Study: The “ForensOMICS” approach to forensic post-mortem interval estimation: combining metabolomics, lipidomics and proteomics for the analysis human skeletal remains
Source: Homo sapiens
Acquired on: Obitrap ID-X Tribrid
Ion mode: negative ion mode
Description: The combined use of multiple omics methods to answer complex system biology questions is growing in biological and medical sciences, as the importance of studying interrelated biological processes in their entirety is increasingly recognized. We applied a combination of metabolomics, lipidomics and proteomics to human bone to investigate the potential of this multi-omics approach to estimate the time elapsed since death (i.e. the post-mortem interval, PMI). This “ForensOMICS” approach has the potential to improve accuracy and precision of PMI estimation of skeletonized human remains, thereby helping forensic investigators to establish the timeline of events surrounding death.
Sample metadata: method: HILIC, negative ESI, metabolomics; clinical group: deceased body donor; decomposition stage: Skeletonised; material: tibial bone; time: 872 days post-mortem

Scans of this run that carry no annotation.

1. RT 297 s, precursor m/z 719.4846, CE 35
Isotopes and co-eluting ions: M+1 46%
<mz>152.9962 227.2025 241.2178 253.2179 255.2335 267.2337 281.2488 302.8318 673.3692 719.4901</mz>
<I>68 94 89 495 308 90 50 27 31 999</I>

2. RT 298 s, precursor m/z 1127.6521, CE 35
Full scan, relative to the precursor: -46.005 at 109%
<mz>269.1068 287.3095 466.2073 536.2500 725.3276 905.2225 1047.6504 1066.0721 1091.6760 1113.0647</mz>
<I>71 67 137 101 115 74 425 74 999 74</I>

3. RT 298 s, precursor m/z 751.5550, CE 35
<mz>96.9596 147.8478 172.0978 188.1786 285.7708 311.0912 410.3922 466.4005 528.6732 705.5520</mz>
<I>630 485 425 513 417 470 453 543 495 999</I>

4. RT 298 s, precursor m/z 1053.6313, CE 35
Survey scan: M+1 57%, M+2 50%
<mz>107.0283 134.9920 173.1049 477.8929 512.2081 714.5433 848.5944 902.2375 949.1329 1017.6476</mz>
<I>41 52 64 72 74 83 91 87 80 999</I>

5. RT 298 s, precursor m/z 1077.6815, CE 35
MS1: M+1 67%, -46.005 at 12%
<mz>214.1183 215.0816 418.2072 550.2653 691.3437 969.6365 987.6498 1013.6656 1031.6759</mz>
<I>50 41 94 75 96 53 347 42 999</I>

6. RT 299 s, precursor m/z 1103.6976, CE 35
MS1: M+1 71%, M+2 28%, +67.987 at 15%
<mz>214.1184 418.2080 550.2659 551.2670 692.3489 1014.6693 1040.6909 1058.6941 1066.6626 1068.6663</mz>
<I>65 60 66 56 55 392 41 999 145 46</I>

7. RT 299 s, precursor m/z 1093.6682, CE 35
<mz>418.2074 550.2648 691.3430 995.6546 1013.6646 1057.6909 1093.6648</mz>
<I>112 100 94 43 376 999 58</I>

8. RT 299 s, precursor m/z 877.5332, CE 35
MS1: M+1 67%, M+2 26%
<mz>100.9330 115.9200 158.9745 219.8871 354.3156 482.1804 504.8101 566.7454 626.1778 695.4930</mz>
<I>926 460 999 123 131 140 129 151 126 162</I>

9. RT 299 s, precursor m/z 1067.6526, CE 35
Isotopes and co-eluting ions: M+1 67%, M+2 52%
<mz>214.1185 418.2074 550.2649 691.3438 969.6384 987.6494 1031.6758 1067.6517</mz>
<I>41 117 87 89 44 425 999 62</I>

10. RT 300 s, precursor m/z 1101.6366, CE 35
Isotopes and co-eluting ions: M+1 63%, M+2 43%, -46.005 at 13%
<mz>345.8663 368.8536 536.2488 767.0256 767.1116 769.3489 802.4313 839.4708 1021.6367 1065.6605</mz>
<I>69 72 125 68 80 77 67 71 352 999</I>

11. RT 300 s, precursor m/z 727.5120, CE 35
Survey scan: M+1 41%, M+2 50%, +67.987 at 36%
<mz>112.9855 210.1402 245.7340 311.0382 462.4082 480.4163 635.2364 691.5414 691.5956 727.5201</mz>
<I>227 114 117 114 242 252 122 999 119 454</I>

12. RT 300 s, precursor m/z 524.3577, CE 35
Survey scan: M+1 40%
<mz>77.0313 238.2052 284.9666 418.8837</mz>
<I>844 795 852 999</I>

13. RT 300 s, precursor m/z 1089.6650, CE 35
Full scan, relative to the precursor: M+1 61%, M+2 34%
<mz>365.1600 711.4808 876.5609 999.6499 1043.6570</mz>
<I>56 47 43 72 999</I>

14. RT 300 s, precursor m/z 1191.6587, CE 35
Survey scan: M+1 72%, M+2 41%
<mz>115.9200 147.9276 158.9747 279.6940 392.2895 403.4159 524.7183 850.8954 964.0511 1171.5334</mz>
<I>941 404 999 388 396 440 439 473 425 416</I>

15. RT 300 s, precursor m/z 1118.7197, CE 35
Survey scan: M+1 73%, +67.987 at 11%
<mz>144.0246 214.9734 330.0150 511.3223 528.9379 599.9409 770.4443 1020.7084 1038.7172 1082.7461</mz>
<I>95 108 122 158 109 106 144 140 999 467</I>

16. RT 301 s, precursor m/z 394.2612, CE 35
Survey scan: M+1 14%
<mz>65.0732 116.0499 119.9911 129.1103 211.0633 358.2008 374.7620</mz>
<I>450 999 535 418 596 471 504</I>

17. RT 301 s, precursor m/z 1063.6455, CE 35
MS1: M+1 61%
<mz>489.7836 554.2371 556.4101 685.4652 837.9891 1017.6405</mz>
<I>43 56 60 66 42 999</I>

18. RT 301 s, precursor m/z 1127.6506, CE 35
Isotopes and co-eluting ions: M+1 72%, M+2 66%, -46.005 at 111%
<mz>287.0544 400.7118 408.3737 546.8489 643.1649 691.2787 739.2395 1047.6472 1077.1855 1091.6755</mz>
<I>193 183 187 202 220 217 219 389 198 999</I>

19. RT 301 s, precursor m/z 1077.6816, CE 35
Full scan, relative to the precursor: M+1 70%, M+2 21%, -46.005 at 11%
<mz>418.2079 419.2104 692.3473 970.6417 988.6528 1032.6790</mz>
<I>57 41 55 43 414 999</I>

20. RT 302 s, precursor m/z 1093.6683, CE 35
<mz>418.2074 550.2657 691.3413 735.3716 995.6541 1013.6652 1057.6906</mz>
<I>76 58 93 48 63 447 999</I>

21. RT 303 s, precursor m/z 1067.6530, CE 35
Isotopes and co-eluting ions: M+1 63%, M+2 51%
<mz>418.2074 536.2492 691.3428 969.6380 987.6486 1031.6752 1067.6525</mz>
<I>90 72 59 42 393 999 55</I>

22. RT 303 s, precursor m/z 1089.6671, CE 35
<mz>164.1695 245.8390 306.8663 312.1397 335.7091 335.8681 337.6532 805.6148 999.6434 1043.6599</mz>
<I>61 65 82 67 75 77 74 79 124 999</I>

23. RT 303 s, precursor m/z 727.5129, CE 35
<mz>112.9854 118.9572 158.8408 209.2232 229.9672 429.3347 501.4452 519.2645 691.5400</mz>
<I>603 641 516 638 539 519 528 613 999</I>

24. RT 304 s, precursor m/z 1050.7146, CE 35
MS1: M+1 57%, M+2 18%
<mz>328.9187 453.2327 479.2108 496.2411 873.6492 916.6578 917.6783 957.5409 960.6828 1004.7073</mz>
<I>88 177 202 97 181 589 95 98 999 354</I>

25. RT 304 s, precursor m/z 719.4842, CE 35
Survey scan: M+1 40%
<mz>152.9955 241.2169 250.0017 253.2178 255.2333 267.2328 272.8906 297.0529 673.3629 719.4897</mz>
<I>75 62 50 670 383 94 52 51 58 999</I>

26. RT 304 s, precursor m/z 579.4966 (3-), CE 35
<mz>173.4011 173.4107 209.1531 281.2477 297.2420 868.0177 1316.2562 1338.0787 1414.2693 1630.5878</mz>
<I>901 999 220 295 435 190 178 175 168 176</I>

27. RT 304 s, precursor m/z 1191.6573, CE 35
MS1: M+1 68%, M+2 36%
<mz>115.9199 158.9747 217.1998 312.9419 313.1643 619.1754 920.1732 974.1247 1031.6758 1080.5538</mz>
<I>742 999 250 305 309 338 288 269 330 281</I>

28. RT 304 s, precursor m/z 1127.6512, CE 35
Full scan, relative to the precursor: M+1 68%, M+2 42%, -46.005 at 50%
<mz>203.9881 219.9904 387.4749 462.6938 536.2504 699.8611 801.8235 843.4275 1047.6465 1091.6787</mz>
<I>90 86 100 104 126 115 111 117 336 999</I>

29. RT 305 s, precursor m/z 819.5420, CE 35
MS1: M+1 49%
<mz>112.9848 140.9630 173.8624 207.0662 275.8365 279.2037 302.1114 625.9499 784.0192 788.1400</mz>
<I>999 198 201 214 243 233 236 243 275 321</I>

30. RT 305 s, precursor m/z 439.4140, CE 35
<mz>85.0766 106.9951 199.1694 299.9716 300.3556 351.1468 428.4177 439.4135</mz>
<I>326 323 486 343 482 341 390 999</I>
